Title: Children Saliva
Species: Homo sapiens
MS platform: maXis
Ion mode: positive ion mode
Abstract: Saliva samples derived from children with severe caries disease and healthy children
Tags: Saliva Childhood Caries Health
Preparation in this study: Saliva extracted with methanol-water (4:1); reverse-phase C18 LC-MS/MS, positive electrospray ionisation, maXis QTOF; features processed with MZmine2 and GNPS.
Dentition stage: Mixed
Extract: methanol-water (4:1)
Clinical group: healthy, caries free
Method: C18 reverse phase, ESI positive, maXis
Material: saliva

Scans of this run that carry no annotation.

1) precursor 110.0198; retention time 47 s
mass_to_charge: [78.001, 87.004, 90.002, 99.010, 110.022]
ab: [355, 284, 69, 261, 1000]

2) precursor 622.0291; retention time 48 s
mass_to_charge: [208.967, 226.980, 228.921, 228.974, 229.920, 269.934, 271.080, 289.942, 290.916, 311.939, 341.235, 349.959, 393.969, 415.962, 438.706, 455.988, 476.012, 477.980, 540.001, 541.009, 558.027, 622.029]
ab: [65, 49, 70, 52, 85, 100, 76, 68, 45, 60, 56, 76, 85, 88, 49, 73, 70, 62, 115, 52, 76, 1000]

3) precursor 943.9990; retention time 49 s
mass_to_charge: [80.947, 228.126, 529.971, 576.797, 663.898, 703.788, 713.023, 899.729]
ab: [716, 892, 1000, 473, 486, 419, 608, 541]

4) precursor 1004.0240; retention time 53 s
mass_to_charge: [80.948, 499.769, 548.897, 789.957, 818.196, 843.929, 890.748, 909.545, 910.072, 914.629, 943.924, 943.998, 944.106, 944.993, 970.797]
ab: [225, 120, 135, 120, 60, 137, 160, 88, 140, 45, 172, 1000, 120, 452, 162]

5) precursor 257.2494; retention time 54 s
mass_to_charge: [80.947, 113.128, 149.141, 151.065, 239.119, 240.156]
ab: [1000, 931, 872, 651, 837, 907]

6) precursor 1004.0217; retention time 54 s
mass_to_charge: [152.069, 351.878, 587.814, 702.724, 780.524, 814.881, 830.612, 868.540, 943.995, 944.176, 944.380, 945.002, 945.087, 1001.984]
ab: [101, 101, 52, 100, 124, 106, 72, 51, 1000, 118, 101, 127, 64, 77]

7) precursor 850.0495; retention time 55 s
mass_to_charge: [222.879, 258.953, 273.903, 307.713, 319.931, 355.956, 400.879, 411.934, 474.955, 482.146, 510.887, 523.932, 607.819, 637.844, 675.973, 730.693, 790.002, 808.005, 808.214, 809.004, 809.191, 816.063]
ab: [166, 171, 233, 101, 143, 351, 84, 185, 73, 183, 107, 135, 160, 129, 315, 138, 96, 1000, 87, 79, 124, 67]

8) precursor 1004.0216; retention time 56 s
mass_to_charge: [493.907, 743.931, 778.539, 780.582, 791.022, 823.815, 879.138, 894.091, 942.197, 943.993, 945.014, 945.910, 946.049, 977.628]
ab: [110, 110, 157, 94, 88, 102, 59, 108, 83, 1000, 314, 55, 169, 63]

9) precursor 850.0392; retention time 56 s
mass_to_charge: [248.913, 268.004, 271.935, 308.955, 320.922, 554.100, 555.878, 561.757, 564.954, 635.974, 675.988, 677.483, 759.122, 807.990, 808.090, 809.012, 809.989]
ab: [187, 246, 106, 147, 144, 95, 121, 40, 113, 147, 135, 106, 83, 1000, 173, 177, 78]

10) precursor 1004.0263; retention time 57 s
mass_to_charge: [83.019, 143.052, 198.113, 414.943, 484.659, 577.930, 658.647, 862.598, 866.399, 943.997, 944.682, 945.003, 945.118, 957.986, 961.827, 985.005]
ab: [155, 168, 85, 145, 62, 130, 172, 45, 106, 1000, 43, 251, 145, 104, 91, 91]

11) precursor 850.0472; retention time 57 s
mass_to_charge: [209.103, 363.324, 460.986, 523.957, 553.995, 554.078, 582.158, 610.974, 655.998, 661.836, 676.999, 695.150, 695.969, 737.796, 799.564, 808.015, 808.072, 808.363, 808.994, 809.995]
ab: [227, 270, 82, 155, 276, 174, 53, 270, 128, 211, 240, 62, 122, 296, 184, 1000, 234, 164, 293, 115]

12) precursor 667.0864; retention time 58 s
mass_to_charge: [226.108, 245.947, 267.938, 274.928, 287.945, 290.926, 329.950, 349.967, 352.941, 415.956, 440.017, 483.848, 540.002, 541.003, 602.049, 622.031, 622.090, 623.038, 624.018, 626.243, 636.993, 637.971]
ab: [56, 127, 65, 64, 59, 117, 63, 54, 81, 55, 84, 42, 53, 44, 62, 1000, 97, 160, 56, 91, 53, 90]

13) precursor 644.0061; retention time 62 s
mass_to_charge: [187.955, 244.863, 340.856, 409.124, 431.984, 481.958, 502.111, 588.889, 644.004]
ab: [267, 70, 137, 463, 311, 341, 119, 189, 1000]

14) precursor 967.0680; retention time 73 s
mass_to_charge: [677.976, 789.994, 922.012, 923.012, 924.032]
ab: [77, 101, 1000, 218, 43]

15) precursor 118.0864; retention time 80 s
mass_to_charge: [117.978, 118.087, 118.122]
ab: [126, 1000, 156]

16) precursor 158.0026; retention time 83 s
mass_to_charge: [84.047, 84.110, 95.972, 106.990, 115.975, 116.975, 124.058, 139.069, 139.960, 158.004]
ab: [287, 46, 238, 524, 149, 698, 52, 290, 198, 1000]

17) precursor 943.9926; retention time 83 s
mass_to_charge: [140.066, 228.122, 922.015, 943.997]
ab: [134, 40, 70, 1000]

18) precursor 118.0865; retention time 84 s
mass_to_charge: [91.058, 118.085]
ab: [89, 1000]

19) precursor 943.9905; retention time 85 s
mass_to_charge: [576.795, 665.213, 847.627, 854.645, 884.711, 896.964, 943.989]
ab: [135, 155, 65, 96, 50, 74, 1000]

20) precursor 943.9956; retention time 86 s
mass_to_charge: [197.102, 737.865, 801.475, 941.495, 943.996]
ab: [223, 59, 34, 169, 1000]

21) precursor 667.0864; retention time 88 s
mass_to_charge: [208.962, 234.139, 274.946, 288.942, 290.009, 347.963, 352.960, 456.943, 460.959, 468.907, 475.265, 477.986, 541.923, 558.030, 559.010, 618.918, 622.030, 622.857, 623.026, 624.029, 624.085, 629.127]
ab: [78, 103, 55, 91, 94, 50, 50, 93, 57, 67, 79, 83, 61, 56, 52, 52, 1000, 43, 119, 43, 93, 52]

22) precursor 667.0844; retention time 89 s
mass_to_charge: [265.942, 340.962, 393.968, 413.977, 496.003, 558.009, 622.028, 622.096, 623.023, 624.048, 626.134]
ab: [46, 51, 54, 47, 41, 43, 1000, 169, 119, 71, 48]

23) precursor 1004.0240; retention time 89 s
mass_to_charge: [82.953, 543.631, 592.295, 636.804, 810.983, 853.859, 874.458, 879.683, 883.520, 943.986, 945.000, 946.016]
ab: [218, 139, 43, 116, 122, 195, 91, 119, 127, 1000, 48, 251]

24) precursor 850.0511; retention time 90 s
mass_to_charge: [228.907, 317.927, 318.839, 318.930, 327.982, 450.003, 513.975, 543.975, 635.967, 691.163, 765.932, 808.002, 809.021, 809.990, 813.311, 850.044]
ab: [150, 172, 41, 183, 71, 90, 145, 268, 148, 87, 126, 1000, 459, 216, 63, 508]

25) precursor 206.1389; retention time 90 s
mass_to_charge: [130.967, 166.934, 184.980, 186.960, 187.955, 190.089, 206.141]
ab: [148, 109, 128, 102, 95, 47, 1000]

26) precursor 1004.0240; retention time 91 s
mass_to_charge: [486.956, 743.834, 816.774, 873.898, 944.005, 944.965, 946.025, 947.700]
ab: [66, 108, 76, 105, 1000, 308, 184, 51]

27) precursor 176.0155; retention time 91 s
mass_to_charge: [106.992, 117.941, 156.966, 158.001, 159.006, 176.015]
ab: [238, 185, 211, 1000, 334, 434]

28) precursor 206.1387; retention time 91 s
mass_to_charge: [76.076, 134.961, 141.095, 142.970, 181.951, 186.956, 187.965, 188.130, 204.128]
ab: [1000, 565, 586, 387, 451, 462, 435, 500, 274]

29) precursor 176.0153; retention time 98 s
mass_to_charge: [116.971, 125.001, 132.004, 138.956, 150.019, 152.994, 158.002, 158.910, 158.969, 176.011]
ab: [92, 239, 146, 192, 99, 172, 1000, 42, 175, 861]

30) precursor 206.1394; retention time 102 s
mass_to_charge: [128.949, 149.057, 158.970, 188.026, 188.820, 206.136]
ab: [121, 170, 134, 140, 70, 1000]
